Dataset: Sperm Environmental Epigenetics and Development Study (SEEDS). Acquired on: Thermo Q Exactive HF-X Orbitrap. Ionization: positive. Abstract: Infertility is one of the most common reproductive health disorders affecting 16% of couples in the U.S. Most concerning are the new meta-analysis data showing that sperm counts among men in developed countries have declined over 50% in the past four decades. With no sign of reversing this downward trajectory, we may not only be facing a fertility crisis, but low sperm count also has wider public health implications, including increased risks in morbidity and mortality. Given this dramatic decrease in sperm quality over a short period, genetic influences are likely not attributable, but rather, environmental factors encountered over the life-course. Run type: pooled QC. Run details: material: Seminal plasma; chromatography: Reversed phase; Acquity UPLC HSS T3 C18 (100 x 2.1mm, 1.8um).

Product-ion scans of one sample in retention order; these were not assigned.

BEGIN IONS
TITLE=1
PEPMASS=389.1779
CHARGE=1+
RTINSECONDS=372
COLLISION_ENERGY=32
70.0651 3
84.0809 3
110.0730 2
129.1033 2
151.0063 2
377.7778 3
389.1778 100
END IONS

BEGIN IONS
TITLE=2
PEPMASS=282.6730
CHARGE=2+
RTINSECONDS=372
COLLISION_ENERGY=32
217.6252 17
253.8813 19
264.6645 30
268.9803 23
273.6684 96
274.1709 33
282.6734 40
285.0087 78
300.0612 100
301.0620 58
END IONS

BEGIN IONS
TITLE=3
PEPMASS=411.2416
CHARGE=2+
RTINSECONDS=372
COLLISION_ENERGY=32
84.0448 5
84.0809 43
110.0712 11
129.1024 21
130.0868 8
147.1120 7
402.2352 4
411.2421 100
444.2864 8
462.2950 17
END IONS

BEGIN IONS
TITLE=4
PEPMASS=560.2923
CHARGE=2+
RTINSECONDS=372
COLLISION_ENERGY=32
84.0446 19
84.0809 50
110.0715 53
120.0810 19
129.1024 100
185.0918 18
260.1960 23
472.2769 47
516.3033 67
560.2954 29
END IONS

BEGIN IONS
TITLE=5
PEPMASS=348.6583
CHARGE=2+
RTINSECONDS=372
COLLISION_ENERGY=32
70.0652 19
84.0445 25
110.0714 32
120.0809 92
166.0610 17
219.6075 17
231.1129 100
235.1192 49
351.1409 21
438.2103 21
END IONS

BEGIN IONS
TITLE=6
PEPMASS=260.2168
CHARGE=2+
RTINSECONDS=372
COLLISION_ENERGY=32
58.0653 19
84.0808 24
85.0285 52
112.1121 31
201.1123 20
214.1706 13
251.7038 100
252.2052 30
260.2185 29
391.2956 31
END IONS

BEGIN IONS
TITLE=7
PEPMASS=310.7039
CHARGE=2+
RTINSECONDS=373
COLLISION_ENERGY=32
84.0808 46
256.1867 13
257.1943 19
265.1916 19
278.6960 10
279.1887 47
279.6900 13
288.1932 19
310.7043 100
336.2531 22
END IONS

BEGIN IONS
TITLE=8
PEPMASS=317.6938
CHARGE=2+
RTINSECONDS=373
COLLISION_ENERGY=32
84.0810 55
110.0715 100
129.1024 26
156.0777 23
266.1635 23
284.1718 29
299.6824 43
308.6882 53
315.1957 25
317.6941 79
END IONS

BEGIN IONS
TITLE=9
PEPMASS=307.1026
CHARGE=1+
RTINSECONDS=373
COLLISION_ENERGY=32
77.9688 1
116.9932 1
149.0690 3
158.0186 6
160.0347 4
216.0486 33
307.1028 100
END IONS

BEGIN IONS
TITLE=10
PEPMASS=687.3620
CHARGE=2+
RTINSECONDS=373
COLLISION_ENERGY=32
120.0810 5
129.1023 19
166.0868 3
240.1345 3
479.2083 2
604.8236 5
613.8295 3
678.3557 3
687.3634 100
805.4211 5
END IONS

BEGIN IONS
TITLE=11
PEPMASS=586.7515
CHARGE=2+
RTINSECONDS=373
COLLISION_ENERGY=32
84.0441 40
84.0809 41
86.0963 50
101.0708 25
110.0713 100
120.0812 92
129.1019 67
201.1231 68
472.6927 34
586.7563 82
END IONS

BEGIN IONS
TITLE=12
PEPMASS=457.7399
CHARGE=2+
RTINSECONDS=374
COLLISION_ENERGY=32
84.0808 21
86.0964 30
110.0714 49
120.0812 100
129.1024 44
166.0865 43
227.1391 48
384.2141 44
457.7394 59
604.8196 34
END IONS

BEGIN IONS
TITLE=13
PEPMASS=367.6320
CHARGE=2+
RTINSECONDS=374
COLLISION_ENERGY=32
69.0340 36
70.0654 52
87.0442 87
89.0599 73
111.0441 40
133.0867 34
252.0906 37
303.6029 34
345.1201 89
367.6319 100
END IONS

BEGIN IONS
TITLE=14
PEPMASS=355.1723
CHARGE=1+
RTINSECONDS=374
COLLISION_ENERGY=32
70.0649 4
110.0712 8
120.0807 7
148.1130 6
217.2188 4
344.1883 3
355.1729 100
END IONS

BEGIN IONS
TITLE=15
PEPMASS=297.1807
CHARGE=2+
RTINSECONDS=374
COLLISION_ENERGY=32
73.0471 4
226.6488 6
235.6519 4
265.0211 6
266.9916 3
281.0511 20
283.0309 19
299.0616 100
300.0629 7
END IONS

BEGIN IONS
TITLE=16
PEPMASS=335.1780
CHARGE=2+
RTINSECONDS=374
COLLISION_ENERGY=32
119.0493 21
123.0442 39
147.0441 25
165.0545 29
280.1672 24
303.1714 40
312.1756 100
312.6774 33
326.1722 24
350.2336 21
END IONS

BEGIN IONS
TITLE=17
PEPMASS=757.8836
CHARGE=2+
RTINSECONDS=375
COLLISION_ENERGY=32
105.0664 20
110.0720 64
120.0808 15
129.1028 100
141.1037 10
207.7338 11
216.0986 35
226.1554 11
711.1749 10
754.5741 18
END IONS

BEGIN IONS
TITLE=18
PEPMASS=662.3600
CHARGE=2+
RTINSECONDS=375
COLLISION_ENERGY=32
101.0708 33
110.0715 68
126.0553 26
138.0542 23
201.1239 33
540.2720 31
662.3614 100
734.3853 28
802.0753 55
802.4156 36
END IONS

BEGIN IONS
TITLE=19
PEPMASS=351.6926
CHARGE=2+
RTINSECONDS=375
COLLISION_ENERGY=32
84.0445 68
86.0965 100
101.0711 20
129.0659 10
132.1021 33
171.1128 16
197.1289 20
228.1342 9
243.1339 15
311.6640 10
END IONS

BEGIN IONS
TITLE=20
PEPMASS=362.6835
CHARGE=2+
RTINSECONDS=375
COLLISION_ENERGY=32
86.0965 100
143.1186 5
171.1125 9
324.1286 6
362.6839 6
370.1333 9
498.1929 13
554.2549 8
611.2765 32
612.2801 6
END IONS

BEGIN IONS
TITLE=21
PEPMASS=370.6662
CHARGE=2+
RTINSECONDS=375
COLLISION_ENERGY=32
86.0965 35
227.0921 32
241.0895 11
291.1216 10
291.6138 38
305.1177 10
305.6122 26
314.1241 100
314.6259 24
370.6664 95
END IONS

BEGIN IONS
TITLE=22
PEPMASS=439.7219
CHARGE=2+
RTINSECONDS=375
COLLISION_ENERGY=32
70.0653 100
110.0714 15
175.1201 20
217.1340 25
274.1873 89
358.6901 15
367.6950 81
368.1980 24
490.2625 27
637.3360 24
END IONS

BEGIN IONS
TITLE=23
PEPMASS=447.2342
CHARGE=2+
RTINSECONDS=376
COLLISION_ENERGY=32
74.6036 20
84.0448 35
84.0810 78
86.0969 38
110.0715 83
129.1026 32
302.8020 36
438.2282 91
438.7270 46
447.2307 100
END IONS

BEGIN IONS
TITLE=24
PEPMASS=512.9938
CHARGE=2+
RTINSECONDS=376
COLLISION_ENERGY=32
72.0807 20
74.0599 20
84.0446 43
84.0810 30
86.0966 24
88.0389 13
110.0715 100
129.1024 28
136.0756 39
159.0771 13
END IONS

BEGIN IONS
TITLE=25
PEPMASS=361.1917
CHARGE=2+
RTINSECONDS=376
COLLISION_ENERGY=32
70.0653 48
84.0448 42
102.0548 36
110.0712 100
130.0501 47
212.2075 39
225.1023 38
265.4171 33
315.1996 51
352.1885 65
END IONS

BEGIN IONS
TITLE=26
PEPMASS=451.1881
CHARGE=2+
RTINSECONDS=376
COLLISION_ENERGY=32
72.0809 15
86.0965 100
110.0718 44
120.0656 14
129.1040 11
186.1240 25
253.0924 16
302.7857 11
483.1512 15
788.2789 13
END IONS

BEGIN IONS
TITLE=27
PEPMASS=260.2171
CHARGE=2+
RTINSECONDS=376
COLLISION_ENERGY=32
84.0808 22
112.1122 28
183.9111 16
197.1278 21
214.1699 15
242.1492 35
243.1328 20
251.7039 100
252.2070 23
391.2954 26
END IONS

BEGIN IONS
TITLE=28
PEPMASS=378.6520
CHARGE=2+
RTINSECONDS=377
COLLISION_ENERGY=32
84.0446 21
86.0965 100
101.0710 27
220.0717 13
226.0727 15
299.1095 18
313.1056 44
313.6042 19
378.6536 20
467.1376 14
END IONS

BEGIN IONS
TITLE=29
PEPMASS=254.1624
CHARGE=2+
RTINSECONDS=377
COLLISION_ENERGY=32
114.1026 14
158.1139 21
167.1181 24
180.1075 17
214.1571 39
223.1624 29
236.1522 100
236.6540 24
245.1573 55
245.6593 16
END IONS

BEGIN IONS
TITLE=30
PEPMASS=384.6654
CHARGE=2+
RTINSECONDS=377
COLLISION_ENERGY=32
86.0964 9
110.0711 14
130.0657 8
346.1467 6
369.6588 9
384.6649 100
407.2030 6
535.2598 6
716.3219 15
746.3425 13
END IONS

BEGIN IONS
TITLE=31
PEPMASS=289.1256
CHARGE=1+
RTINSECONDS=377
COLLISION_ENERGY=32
72.2757 1
88.0395 1
289.1256 100
END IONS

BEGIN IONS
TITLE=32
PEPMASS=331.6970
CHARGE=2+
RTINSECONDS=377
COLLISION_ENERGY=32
110.0711 30
156.5929 20
157.1043 20
175.1178 62
312.1795 100
313.6870 80
314.1842 28
322.6919 79
323.1899 27
331.6972 50
END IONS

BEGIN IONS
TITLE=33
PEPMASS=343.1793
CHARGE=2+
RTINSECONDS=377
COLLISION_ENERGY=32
70.0653 25
84.0445 54
86.0965 78
110.0714 100
112.0871 23
159.0919 72
213.0982 69
237.1345 23
312.1673 25
397.1826 54
END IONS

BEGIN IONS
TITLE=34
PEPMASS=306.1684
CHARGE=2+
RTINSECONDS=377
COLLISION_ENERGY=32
84.0444 29
86.0964 100
110.0714 54
130.0499 53
141.1033 18
159.0922 14
213.0983 77
216.0486 14
312.1665 18
417.3118 37
END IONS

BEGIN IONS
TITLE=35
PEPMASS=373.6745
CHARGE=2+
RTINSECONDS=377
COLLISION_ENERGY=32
86.0965 100
203.5013 10
294.1057 30
308.1023 22
320.4040 11
350.6526 15
373.6719 43
611.2700 26
623.4044 11
724.3530 40
END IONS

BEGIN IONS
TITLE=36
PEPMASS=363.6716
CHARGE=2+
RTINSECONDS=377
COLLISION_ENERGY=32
86.0964 100
87.0998 17
171.1129 6
298.1242 6
370.1313 6
499.1922 8
555.2479 6
611.2723 6
612.2784 30
613.2711 6
END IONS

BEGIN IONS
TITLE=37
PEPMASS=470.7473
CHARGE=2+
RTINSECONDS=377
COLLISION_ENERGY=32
74.0601 23
84.0446 45
102.0548 23
110.0715 100
120.0810 19
203.1040 56
231.0973 32
461.7414 23
571.2161 18
710.4037 55
END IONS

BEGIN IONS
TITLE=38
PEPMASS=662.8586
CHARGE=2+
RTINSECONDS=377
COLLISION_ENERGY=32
110.0714 26
131.1178 13
136.0758 100
137.0792 21
235.1443 50
236.1473 21
263.1390 18
795.4059 28
795.7410 55
796.0765 20
END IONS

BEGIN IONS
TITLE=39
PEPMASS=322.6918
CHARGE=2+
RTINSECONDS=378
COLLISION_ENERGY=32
110.0715 73
156.0772 54
208.8832 94
218.8690 92
275.1238 42
276.8733 48
312.1789 100
313.6855 99
314.1874 53
322.6907 63
END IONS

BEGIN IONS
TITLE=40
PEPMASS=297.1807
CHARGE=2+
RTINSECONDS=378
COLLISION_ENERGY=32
84.0446 6
87.0549 4
130.0499 15
226.6499 11
265.0176 7
281.0519 24
283.0296 17
299.0618 100
300.0616 7
417.3139 8
END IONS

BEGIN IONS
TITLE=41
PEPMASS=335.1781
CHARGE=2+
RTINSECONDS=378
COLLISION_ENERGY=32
70.0652 22
84.0447 26
86.0964 32
112.0871 18
132.0810 22
159.0918 100
261.0578 13
312.1757 9
397.1844 39
482.2774 10
END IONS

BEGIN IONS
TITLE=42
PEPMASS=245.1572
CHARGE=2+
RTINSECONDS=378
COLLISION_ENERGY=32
70.0652 28
114.1023 17
158.1135 26
180.1075 22
187.1148 17
214.1575 37
227.0847 25
236.1520 100
236.6532 26
245.1553 31
END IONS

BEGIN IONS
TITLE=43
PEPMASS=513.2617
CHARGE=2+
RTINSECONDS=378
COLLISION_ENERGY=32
110.0714 100
159.0925 10
213.0981 35
415.1928 10
475.7462 11
504.2560 10
513.2623 92
714.3564 10
785.4308 11
813.4260 16
END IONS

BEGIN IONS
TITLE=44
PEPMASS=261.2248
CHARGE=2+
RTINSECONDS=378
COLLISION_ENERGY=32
58.0654 18
84.0807 22
112.1120 26
215.1774 11
224.1824 11
252.2045 11
252.7112 100
253.2132 24
261.2247 51
393.3112 24
END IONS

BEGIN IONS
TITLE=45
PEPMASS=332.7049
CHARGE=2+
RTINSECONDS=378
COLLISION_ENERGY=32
110.0715 21
175.1181 20
291.6922 24
305.6900 40
312.1749 20
314.6951 62
315.1980 28
323.7002 100
324.2021 26
332.7047 96
END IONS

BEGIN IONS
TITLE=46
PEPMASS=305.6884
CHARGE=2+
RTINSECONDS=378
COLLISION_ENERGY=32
84.0445 44
102.0557 15
130.0502 100
148.0611 20
202.8728 12
218.8686 23
273.6806 13
417.3096 46
418.3080 13
435.3214 18
END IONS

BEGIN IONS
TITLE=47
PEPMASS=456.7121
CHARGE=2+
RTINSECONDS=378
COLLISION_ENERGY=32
70.0652 100
86.0963 21
110.0715 40
120.0806 32
129.1018 16
156.0773 27
227.1410 20
229.1544 32
536.2536 19
640.2748 18
END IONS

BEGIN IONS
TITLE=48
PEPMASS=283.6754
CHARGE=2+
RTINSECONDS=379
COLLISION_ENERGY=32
60.0446 30
251.6727 17
265.6708 34
266.1718 12
274.6745 100
275.1770 27
286.0113 13
301.0606 33
461.2998 16
479.3156 15
END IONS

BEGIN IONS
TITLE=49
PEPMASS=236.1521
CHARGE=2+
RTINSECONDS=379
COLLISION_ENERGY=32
70.0650 16
112.0870 12
114.1025 17
145.0865 17
158.1134 39
180.1070 21
214.1595 31
222.9742 15
223.0636 43
236.1527 100
END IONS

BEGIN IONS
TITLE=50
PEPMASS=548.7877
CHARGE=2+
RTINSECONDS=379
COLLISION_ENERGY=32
84.0444 24
84.0811 28
110.0712 44
129.1026 42
136.0755 24
147.0770 23
531.2642 22
539.7833 100
540.2808 58
548.7865 60
END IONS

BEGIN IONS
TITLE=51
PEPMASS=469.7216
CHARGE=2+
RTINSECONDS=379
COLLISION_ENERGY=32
70.0654 34
84.0446 47
84.0808 46
101.0707 16
102.0546 18
110.0715 80
120.0808 100
129.1025 58
315.1944 14
460.2754 13
END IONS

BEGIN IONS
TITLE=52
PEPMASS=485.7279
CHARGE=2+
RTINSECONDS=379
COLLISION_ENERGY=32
70.0650 14
84.0445 32
84.0806 22
86.0963 36
110.0715 100
129.0668 15
129.1026 20
201.1241 47
240.0959 14
442.2774 16
END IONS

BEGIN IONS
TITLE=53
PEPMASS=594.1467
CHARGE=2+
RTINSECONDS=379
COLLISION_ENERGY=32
84.0445 58
84.0809 28
86.0965 100
101.0712 23
102.0551 23
110.0714 53
129.1023 34
130.0501 22
147.0767 25
185.1652 50
END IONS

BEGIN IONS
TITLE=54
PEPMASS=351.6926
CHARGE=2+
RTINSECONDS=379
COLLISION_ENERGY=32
72.0807 32
84.0442 35
86.0966 74
110.0715 100
147.0759 19
178.1319 13
201.1239 28
251.1525 18
336.9243 17
452.2139 20
END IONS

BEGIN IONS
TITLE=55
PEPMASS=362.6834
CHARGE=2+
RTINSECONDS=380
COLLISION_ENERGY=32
84.0449 26
85.0285 95
86.0965 100
120.0805 30
137.0961 41
205.4576 27
302.7638 30
302.8344 26
331.5588 27
335.0702 69
END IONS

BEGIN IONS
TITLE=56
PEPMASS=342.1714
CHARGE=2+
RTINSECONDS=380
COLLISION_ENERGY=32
84.0444 26
86.0964 78
110.0714 100
156.0770 86
159.0922 55
201.1233 94
213.0990 50
312.1659 22
397.1817 44
455.2209 33
END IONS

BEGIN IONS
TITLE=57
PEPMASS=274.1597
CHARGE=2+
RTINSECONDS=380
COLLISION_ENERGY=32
110.0715 14
167.0337 14
233.1471 63
233.6496 17
242.1525 89
242.6550 27
256.1492 84
256.6512 31
265.1533 100
265.6582 23
END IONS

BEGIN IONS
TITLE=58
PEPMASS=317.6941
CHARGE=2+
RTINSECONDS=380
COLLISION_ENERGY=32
84.0808 27
110.0715 93
129.1033 15
156.0774 23
266.1629 26
284.1718 46
290.6788 25
299.6838 100
300.1861 32
308.6890 54
END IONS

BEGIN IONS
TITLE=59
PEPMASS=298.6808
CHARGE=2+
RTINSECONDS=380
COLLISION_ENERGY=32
88.0389 9
134.0445 13
266.0225 13
281.0494 63
282.0517 30
283.0416 27
284.0328 32
285.0244 22
289.6761 10
301.0599 100
END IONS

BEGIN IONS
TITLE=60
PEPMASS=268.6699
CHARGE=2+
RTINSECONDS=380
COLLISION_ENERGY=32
110.0712 14
136.0639 16
156.0764 13
172.0083 33
236.1721 18
236.6716 15
245.1747 100
245.6750 27
415.2931 14
461.2972 50
END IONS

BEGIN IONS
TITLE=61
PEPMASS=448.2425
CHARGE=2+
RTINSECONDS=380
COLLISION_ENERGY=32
84.0805 9
110.0714 100
129.1025 10
213.0982 23
269.1255 13
286.1511 9
411.2256 12
448.2414 29
656.3848 13
684.3765 18
END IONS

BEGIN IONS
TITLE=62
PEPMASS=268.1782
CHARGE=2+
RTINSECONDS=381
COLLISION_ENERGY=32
53.7062 28
58.9270 30
136.0623 46
172.0088 53
216.0315 39
245.1747 100
245.6783 39
249.3585 29
284.0839 30
461.3036 54
END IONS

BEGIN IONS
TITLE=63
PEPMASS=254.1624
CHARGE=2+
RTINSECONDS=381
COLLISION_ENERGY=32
52.7603 14
66.3555 13
70.0658 15
137.3785 13
167.1181 16
214.1579 29
223.1624 39
236.1525 100
245.1591 68
245.6623 17
END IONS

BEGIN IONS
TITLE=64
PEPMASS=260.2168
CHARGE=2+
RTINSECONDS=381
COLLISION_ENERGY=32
85.0285 100
112.1121 9
183.9123 10
185.9279 9
201.1123 35
213.9609 11
227.9378 8
251.7045 31
252.2055 8
391.2948 8
END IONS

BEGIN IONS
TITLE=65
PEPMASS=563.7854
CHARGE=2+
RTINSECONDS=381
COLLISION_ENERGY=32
110.0714 96
159.0922 9
203.1025 8
213.0983 41
516.2412 8
526.2693 10
563.7860 100
815.4009 9
886.4780 11
914.4744 16
END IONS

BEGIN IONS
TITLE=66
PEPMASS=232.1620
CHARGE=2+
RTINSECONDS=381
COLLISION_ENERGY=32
55.0546 29
84.0809 61
166.1227 29
174.1203 53
188.1174 100
192.1563 41
201.1622 39
214.1515 87
223.1570 77
391.2601 27
END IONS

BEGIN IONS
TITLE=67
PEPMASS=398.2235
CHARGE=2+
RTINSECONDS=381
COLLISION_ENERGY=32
70.0653 100
181.1149 18
195.1134 31
213.1237 33
243.6394 72
244.1398 12
292.1653 32
361.2280 8
389.2189 44
486.2694 8
END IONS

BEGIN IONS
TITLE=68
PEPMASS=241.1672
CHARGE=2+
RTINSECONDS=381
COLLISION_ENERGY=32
84.0810 26
166.1223 22
174.1199 22
183.9132 20
188.1176 64
201.1619 26
214.1521 24
223.1564 100
223.6590 26
232.1621 24
END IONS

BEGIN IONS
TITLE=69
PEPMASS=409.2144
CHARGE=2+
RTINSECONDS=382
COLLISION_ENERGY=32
70.0652 100
98.0600 26
110.0718 15
126.0549 26
195.1142 16
360.6858 54
409.2146 84
526.2651 18
623.3170 38
720.3686 16
END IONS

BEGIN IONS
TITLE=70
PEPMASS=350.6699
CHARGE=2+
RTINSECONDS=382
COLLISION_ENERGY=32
70.0657 18
72.0812 84
86.0966 52
110.0717 100
116.0703 20
156.1014 18
201.1236 48
207.1104 18
336.9315 29
457.1021 20
END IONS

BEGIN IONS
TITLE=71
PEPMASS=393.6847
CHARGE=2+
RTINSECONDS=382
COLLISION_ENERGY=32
70.0653 76
84.0444 100
86.0964 45
102.0553 31
110.0716 81
130.0485 45
130.0660 61
147.0764 42
197.1286 70
379.4935 55
END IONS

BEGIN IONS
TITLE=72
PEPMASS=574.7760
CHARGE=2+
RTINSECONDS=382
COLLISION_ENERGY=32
84.0445 28
84.0805 10
86.0965 25
101.0710 7
110.0714 78
129.1023 13
136.0758 10
201.1241 20
459.7299 7
574.7769 100
END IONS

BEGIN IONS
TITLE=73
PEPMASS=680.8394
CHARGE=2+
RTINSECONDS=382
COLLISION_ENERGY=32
101.0715 16
110.0715 100
129.1023 40
136.0759 27
201.1236 23
216.0990 10
235.1445 15
251.1507 11
674.3368 14
675.3569 14
END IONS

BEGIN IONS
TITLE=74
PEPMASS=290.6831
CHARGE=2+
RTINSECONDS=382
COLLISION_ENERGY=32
74.0598 20
85.9192 21
109.4762 18
118.8852 25
125.9368 45
132.8805 20
218.8666 100
220.8849 23
234.8986 22
END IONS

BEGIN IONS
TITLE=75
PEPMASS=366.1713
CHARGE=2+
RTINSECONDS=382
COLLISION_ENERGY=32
72.0809 45
84.0446 67
90.0550 23
110.0715 100
136.0763 27
138.0556 22
205.0823 24
301.1310 31
321.6495 34
428.1957 15
END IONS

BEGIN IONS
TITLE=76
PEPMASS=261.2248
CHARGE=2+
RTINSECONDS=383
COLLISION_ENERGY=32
58.0653 20
84.0806 19
85.0284 15
112.1120 25
215.1774 11
243.1395 12
252.2082 13
252.7115 100
253.2120 27
393.3125 23
END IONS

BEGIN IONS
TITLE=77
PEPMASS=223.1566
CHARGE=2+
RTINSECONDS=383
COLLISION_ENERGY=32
207.0325 9
209.0118 3
225.0430 100
227.0220 10
END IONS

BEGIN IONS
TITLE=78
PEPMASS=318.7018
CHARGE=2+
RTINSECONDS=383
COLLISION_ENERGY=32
84.0807 44
110.0715 54
190.0503 11
266.1600 12
284.1729 18
291.6867 20
299.2010 14
300.6913 23
309.6913 31
318.7007 100
END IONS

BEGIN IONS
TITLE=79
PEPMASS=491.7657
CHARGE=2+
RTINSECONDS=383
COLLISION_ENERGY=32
84.0445 84
84.0808 36
86.0964 100
101.0712 31
110.0715 68
129.1020 28
201.1239 59
202.1266 17
482.7599 52
483.2638 22
END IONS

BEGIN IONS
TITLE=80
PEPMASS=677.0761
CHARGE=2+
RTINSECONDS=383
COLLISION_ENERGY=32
110.0715 100
129.1025 35
147.0768 26
201.1240 47
648.6919 23
649.0274 31
649.3496 22
665.8237 30
666.0792 40
666.3305 35
END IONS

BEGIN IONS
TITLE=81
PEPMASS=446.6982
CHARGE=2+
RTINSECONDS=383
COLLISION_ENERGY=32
72.0806 36
74.0598 16
84.0442 32
84.0804 17
86.0963 100
110.0709 28
130.0497 16
136.0758 24
147.0773 13
542.2191 12
END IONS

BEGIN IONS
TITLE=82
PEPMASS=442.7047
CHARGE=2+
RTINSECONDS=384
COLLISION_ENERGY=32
72.0809 42
74.0599 33
84.0440 51
86.0964 100
110.0722 70
129.1021 16
442.7092 17
534.7237 38
591.2748 23
591.7761 16
END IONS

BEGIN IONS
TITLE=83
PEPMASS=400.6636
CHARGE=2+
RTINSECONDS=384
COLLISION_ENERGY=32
69.0701 9
86.0965 100
110.0714 38
253.0930 14
271.1030 5
340.1221 5
368.1195 11
400.6660 5
483.1483 9
687.2365 12
END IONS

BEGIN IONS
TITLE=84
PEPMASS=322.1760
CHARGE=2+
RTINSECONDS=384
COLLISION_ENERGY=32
110.0717 98
148.8399 77
156.0766 100
180.9786 67
208.8851 64
218.8676 88
275.1251 91
308.9397 87
END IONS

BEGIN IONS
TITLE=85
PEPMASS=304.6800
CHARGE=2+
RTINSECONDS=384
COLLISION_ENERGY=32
56.7491 18
70.0656 16
84.0448 100
110.0720 29
112.1125 19
130.0504 21
196.6843 21
202.8742 55
218.8697 85
220.8859 82
END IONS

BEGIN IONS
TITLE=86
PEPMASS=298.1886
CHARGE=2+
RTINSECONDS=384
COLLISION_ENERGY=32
87.0554 49
213.6591 28
218.6520 34
219.1465 26
227.6568 100
228.1581 28
236.6624 29
241.6543 31
300.0622 33
481.3296 32
END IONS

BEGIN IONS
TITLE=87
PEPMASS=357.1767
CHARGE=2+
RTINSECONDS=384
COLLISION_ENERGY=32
86.0965 40
110.0715 45
156.0769 11
183.1136 8
201.1236 100
225.0978 17
229.1182 15
285.1199 26
372.1516 18
485.2364 25
END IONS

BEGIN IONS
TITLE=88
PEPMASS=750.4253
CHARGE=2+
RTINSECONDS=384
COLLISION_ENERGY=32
110.0713 11
129.1024 39
147.0763 12
196.1447 11
214.1554 13
240.1354 10
741.4294 17
741.9127 34
742.3961 14
750.4167 100
END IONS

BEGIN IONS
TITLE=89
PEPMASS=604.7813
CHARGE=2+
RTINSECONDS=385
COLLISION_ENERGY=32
84.0445 11
86.0967 12
110.0715 57
156.0771 36
201.1239 12
298.1393 15
335.1709 11
604.7841 100
669.3300 10
784.3605 10
END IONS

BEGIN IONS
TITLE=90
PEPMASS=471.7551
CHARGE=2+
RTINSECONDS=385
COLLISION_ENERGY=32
74.0603 42
84.0446 45
110.0714 71
120.0809 59
203.1027 96
231.0974 52
462.7494 35
471.7570 53
712.4136 100
713.4200 29
END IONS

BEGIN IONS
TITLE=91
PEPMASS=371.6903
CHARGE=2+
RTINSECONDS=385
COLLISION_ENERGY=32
72.0812 68
84.0443 20
84.0811 36
103.0401 33
110.0719 50
129.1029 22
197.1014 23
225.0991 100
312.1487 35
313.1577 17
END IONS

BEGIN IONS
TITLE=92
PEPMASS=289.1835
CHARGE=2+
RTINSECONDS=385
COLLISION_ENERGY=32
86.0969 49
87.0555 49
88.0390 39
98.0247 36
218.6531 50
227.6582 100
241.6522 77
242.9303 52
417.3162 51
463.3182 57
END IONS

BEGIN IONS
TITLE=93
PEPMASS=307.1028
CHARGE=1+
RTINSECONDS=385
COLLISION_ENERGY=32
88.1094 4
158.0187 6
159.0491 6
160.0355 6
216.0490 29
292.9194 5
307.1023 100
END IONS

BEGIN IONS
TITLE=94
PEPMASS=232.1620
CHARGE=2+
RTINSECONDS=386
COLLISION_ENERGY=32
85.0284 79
143.0708 41
173.0817 19
183.9116 100
199.9440 36
201.9235 26
203.9390 18
213.9598 18
217.9541 40
219.0291 22
END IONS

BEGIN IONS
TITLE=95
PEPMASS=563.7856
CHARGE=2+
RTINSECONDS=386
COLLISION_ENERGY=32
84.0444 15
86.0967 15
101.0709 7
110.0714 100
213.0984 28
237.1246 8
526.2717 7
563.7864 66
886.4707 8
914.4736 13
END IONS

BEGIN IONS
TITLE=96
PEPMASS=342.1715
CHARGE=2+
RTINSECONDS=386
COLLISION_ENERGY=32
86.0965 44
88.0394 8
110.0715 37
141.1023 9
156.0771 90
183.1134 10
201.1236 100
229.1176 9
269.1605 9
455.2253 26
END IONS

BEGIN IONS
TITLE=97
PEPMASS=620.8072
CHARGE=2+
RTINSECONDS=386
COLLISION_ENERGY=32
110.0715 92
159.0919 11
213.0983 47
583.2927 10
612.2974 8
620.8079 100
929.4548 9
1000.5248 11
1028.5211 17
1029.5226 7
END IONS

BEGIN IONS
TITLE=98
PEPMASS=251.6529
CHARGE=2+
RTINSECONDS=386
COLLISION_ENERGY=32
72.0808 27
86.0964 36
88.0395 28
127.0866 26
187.1080 69
188.9695 22
206.9801 42
234.1337 23
236.9926 32
288.2028 100
END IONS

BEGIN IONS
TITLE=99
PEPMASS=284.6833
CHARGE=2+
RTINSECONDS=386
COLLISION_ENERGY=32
60.0447 32
86.0969 9
100.1123 13
110.0711 7
138.0526 18
156.0777 10
188.0684 100
275.6765 10
463.3169 19
481.3258 13
END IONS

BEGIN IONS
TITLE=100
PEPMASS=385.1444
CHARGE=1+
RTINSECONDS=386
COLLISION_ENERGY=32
70.0648 1
107.0077 1
110.0710 3
195.0622 1
239.0867 1
283.1124 1
317.1595 1
345.1503 2
375.7062 1
385.1442 100
END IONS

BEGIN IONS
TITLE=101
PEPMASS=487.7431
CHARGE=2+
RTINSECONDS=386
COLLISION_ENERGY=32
72.0808 85
86.0960 47
110.0713 85
136.0758 100
186.1237 53
187.1068 87
201.1226 88
444.2851 82
661.3136 36
760.3799 50
END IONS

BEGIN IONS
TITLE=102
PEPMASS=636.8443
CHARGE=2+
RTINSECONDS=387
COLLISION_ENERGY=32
110.0715 100
129.1025 23
136.0756 55
182.0815 21
237.1242 19
242.1507 17
460.2765 35
632.0462 22
632.2968 35
632.5463 20
END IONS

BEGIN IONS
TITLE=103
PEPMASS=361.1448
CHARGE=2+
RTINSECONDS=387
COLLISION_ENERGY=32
86.0969 25
110.0715 43
156.0778 6
172.1336 6
175.1485 5
201.1260 14
303.6314 42
304.1349 8
338.1390 6
361.1435 100
END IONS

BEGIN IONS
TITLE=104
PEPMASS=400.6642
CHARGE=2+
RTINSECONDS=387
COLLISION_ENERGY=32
84.0813 4
86.0964 56
104.1072 74
110.0711 23
125.0005 5
184.0738 100
217.1438 5
253.0932 10
382.2000 11
687.2322 6
END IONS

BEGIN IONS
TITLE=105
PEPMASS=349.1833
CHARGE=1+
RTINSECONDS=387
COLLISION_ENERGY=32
348.9814 1
349.0229 1
349.1834 100
349.3380 1
349.3844 1
END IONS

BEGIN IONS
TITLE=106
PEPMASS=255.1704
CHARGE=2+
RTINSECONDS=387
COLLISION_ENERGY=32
114.1028 11
168.1261 25
188.1228 13
215.1651 45
224.1701 23
228.1546 12
237.1600 100
237.6616 26
246.1652 42
246.6659 12
END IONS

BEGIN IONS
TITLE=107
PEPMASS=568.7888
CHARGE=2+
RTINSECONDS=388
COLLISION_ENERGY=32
110.0716 47
113.0710 20
156.0771 43
212.1394 65
240.1339 39
568.7867 100
669.3367 11
798.3770 19
897.4442 35
898.4426 13
END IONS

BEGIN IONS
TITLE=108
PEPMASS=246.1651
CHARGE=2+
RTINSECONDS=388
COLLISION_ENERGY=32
70.0653 15
114.1027 16
168.1260 16
183.9125 25
188.1222 14
215.1654 41
217.9534 14
228.1550 17
237.1601 100
237.6605 24
END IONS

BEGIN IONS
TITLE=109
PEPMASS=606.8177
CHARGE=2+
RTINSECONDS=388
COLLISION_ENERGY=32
84.0445 38
84.0808 34
86.0968 50
110.0715 86
129.1020 60
136.0750 28
589.3008 28
597.8133 100
598.3076 74
606.8185 88
END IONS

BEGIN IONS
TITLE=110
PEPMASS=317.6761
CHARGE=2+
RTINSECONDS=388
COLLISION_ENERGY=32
110.0711 100
156.0770 73
221.1052 66
241.3363 36
249.0969 74
267.1130 65
291.1561 61
297.1826 91
299.2023 55
315.1948 78
END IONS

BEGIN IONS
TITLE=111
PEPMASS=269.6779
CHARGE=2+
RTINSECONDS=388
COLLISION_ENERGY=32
69.5064 45
84.0804 47
84.9596 63
194.1353 88
225.3076 43
237.6698 41
436.3176 54
463.3245 100
END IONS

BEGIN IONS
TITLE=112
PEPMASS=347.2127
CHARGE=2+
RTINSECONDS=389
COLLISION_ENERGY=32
84.0803 58
110.0717 100
173.2032 57
END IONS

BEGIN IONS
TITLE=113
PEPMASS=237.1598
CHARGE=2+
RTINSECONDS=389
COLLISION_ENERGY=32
73.0469 13
125.0154 20
179.0632 18
192.9624 12
204.9638 11
207.0667 31
220.0886 24
222.9787 23
223.0636 100
237.1629 20
END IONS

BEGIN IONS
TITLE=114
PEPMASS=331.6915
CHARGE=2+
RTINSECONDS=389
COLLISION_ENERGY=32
72.0810 100
110.0715 58
213.0975 36
237.1341 29
308.6904 26
312.1696 39
313.6805 26
315.1939 34
322.6871 23
424.2608 23
END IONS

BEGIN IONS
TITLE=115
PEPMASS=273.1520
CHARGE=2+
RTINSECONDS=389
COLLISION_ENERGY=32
110.0711 45
156.0770 71
195.0875 43
202.9131 45
213.0975 80
218.8678 25
230.9069 25
258.9017 100
297.1850 45
315.1975 27
END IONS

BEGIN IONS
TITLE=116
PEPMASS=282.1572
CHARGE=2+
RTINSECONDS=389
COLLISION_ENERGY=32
110.0716 44
156.0772 72
195.0867 44
213.0975 68
223.0957 29
253.8838 28
267.9925 27
297.1867 36
300.0640 100
315.1960 31
END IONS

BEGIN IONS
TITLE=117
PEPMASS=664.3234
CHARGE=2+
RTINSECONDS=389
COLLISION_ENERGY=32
110.0715 65
159.0921 8
202.0829 6
213.0984 34
626.8061 8
664.3240 100
1016.4824 7
1087.5574 8
1115.5525 13
1116.5314 5
END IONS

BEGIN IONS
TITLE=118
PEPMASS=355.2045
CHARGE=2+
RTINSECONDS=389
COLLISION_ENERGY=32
56.0500 24
74.0602 100
84.0443 56
110.0719 19
203.1034 37
346.1964 18
434.2862 18
479.3118 88
480.3211 20
608.3525 62
END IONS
